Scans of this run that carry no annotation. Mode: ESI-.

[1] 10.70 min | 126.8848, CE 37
m/z = 127.052 ab = 1
m/z = 126.905 ab = 100

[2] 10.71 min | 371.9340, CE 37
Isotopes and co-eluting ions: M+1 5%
m/z = 126.905 ab = 100

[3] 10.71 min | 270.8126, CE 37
m/z = 126.905 ab = 100
m/z = 72.409 ab = 2

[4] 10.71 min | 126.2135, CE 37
m/z = 126.216 ab = 100
m/z = 109.532 ab = 25
m/z = 81.703 ab = 25
m/z = 52.317 ab = 21

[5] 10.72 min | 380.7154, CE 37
m/z = 380.716 ab = 12
m/z = 126.905 ab = 100

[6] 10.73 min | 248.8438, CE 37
m/z = 248.844 ab = 17
m/z = 126.905 ab = 12
m/z = 112.986 ab = 6
m/z = 98.949 ab = 100

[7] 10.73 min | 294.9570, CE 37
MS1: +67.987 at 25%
m/z = 126.905 ab = 100
m/z = 98.030 ab = 4
m/z = 84.656 ab = 3
m/z = 71.437 ab = 3
m/z = 69.712 ab = 3
m/z = 62.168 ab = 3
m/z = 60.372 ab = 3

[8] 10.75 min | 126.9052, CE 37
m/z = 126.905 ab = 100

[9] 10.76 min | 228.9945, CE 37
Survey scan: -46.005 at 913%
m/z = 205.585 ab = 85
m/z = 126.906 ab = 100
m/z = 112.973 ab = 89
m/z = 81.475 ab = 88
m/z = 73.448 ab = 99
m/z = 65.502 ab = 75
m/z = 61.907 ab = 79

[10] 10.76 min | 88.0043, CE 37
m/z = 76.407 ab = 100
m/z = 56.362 ab = 83

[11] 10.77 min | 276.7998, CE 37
m/z = 276.800 ab = 84
m/z = 126.905 ab = 100

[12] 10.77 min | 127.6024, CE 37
m/z = 85.113 ab = 100

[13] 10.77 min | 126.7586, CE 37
m/z = 126.905 ab = 100

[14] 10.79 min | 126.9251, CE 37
m/z = 126.905 ab = 100

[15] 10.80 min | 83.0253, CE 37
m/z = 83.025 ab = 100
m/z = 72.817 ab = 5
m/z = 72.205 ab = 4
m/z = 56.350 ab = 4
m/z = 50.996 ab = 4

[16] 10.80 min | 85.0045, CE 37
m/z = 85.005 ab = 100
m/z = 80.208 ab = 15
m/z = 74.634 ab = 15
m/z = 70.668 ab = 16
m/z = 69.385 ab = 16
m/z = 65.314 ab = 18
m/z = 65.062 ab = 15
m/z = 57.620 ab = 18

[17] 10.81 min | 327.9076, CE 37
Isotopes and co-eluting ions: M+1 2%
m/z = 126.905 ab = 100

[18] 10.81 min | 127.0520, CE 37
m/z = 127.049 ab = 1
m/z = 126.905 ab = 100

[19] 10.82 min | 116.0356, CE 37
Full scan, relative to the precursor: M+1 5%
m/z = 114.463 ab = 75
m/z = 93.660 ab = 75
m/z = 89.015 ab = 100
m/z = 78.358 ab = 77
m/z = 70.772 ab = 74

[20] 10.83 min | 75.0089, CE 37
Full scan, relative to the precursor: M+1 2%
m/z = 75.009 ab = 100
m/z = 72.993 ab = 6

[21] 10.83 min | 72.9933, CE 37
m/z = 72.993 ab = 100
m/z = 68.277 ab = 56
m/z = 56.968 ab = 52

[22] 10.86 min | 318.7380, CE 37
m/z = 318.738 ab = 100
m/z = 190.276 ab = 5
m/z = 126.905 ab = 37
m/z = 51.650 ab = 4

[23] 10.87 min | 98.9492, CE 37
m/z = 98.949 ab = 100
m/z = 82.954 ab = 4

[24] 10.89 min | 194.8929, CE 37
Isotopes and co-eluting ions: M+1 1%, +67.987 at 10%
m/z = 194.893 ab = 4
m/z = 126.905 ab = 100
m/z = 75.009 ab = 3

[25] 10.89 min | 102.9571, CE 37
m/z = 100.254 ab = 3
m/z = 60.471 ab = 4
m/z = 59.014 ab = 100
m/z = 52.221 ab = 4

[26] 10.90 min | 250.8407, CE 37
m/z = 250.841 ab = 18
m/z = 126.905 ab = 11
m/z = 100.946 ab = 100

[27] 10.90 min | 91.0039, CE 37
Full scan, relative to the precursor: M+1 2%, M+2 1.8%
m/z = 85.748 ab = 45
m/z = 76.651 ab = 42
m/z = 71.878 ab = 100

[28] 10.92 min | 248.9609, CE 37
m/z = 126.905 ab = 10
m/z = 112.986 ab = 6
m/z = 98.949 ab = 100

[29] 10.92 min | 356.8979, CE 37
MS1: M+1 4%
m/z = 194.707 ab = 4
m/z = 175.654 ab = 4
m/z = 141.656 ab = 4
m/z = 126.905 ab = 100
m/z = 91.271 ab = 4
m/z = 84.851 ab = 4

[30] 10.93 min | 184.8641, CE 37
m/z = 184.864 ab = 32
m/z = 126.905 ab = 100
m/z = 91.639 ab = 3
m/z = 73.925 ab = 2

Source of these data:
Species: Mus musculus
Acquired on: Thermo Q Exactive Plus Orbitrap
Run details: genotype: GLS2 knockout; time: 60 min after glutamine; material: primary hepatocytes; treatment: 5 mM glutamine resupply after glutamine-free medium; chromatography: Other; HILICpak VT50 2D column (150 mm x 2.0 mm, 5 µm particle size, Shodex, Japan)
Data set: GLS2KO vs WT mouse hepatocytes
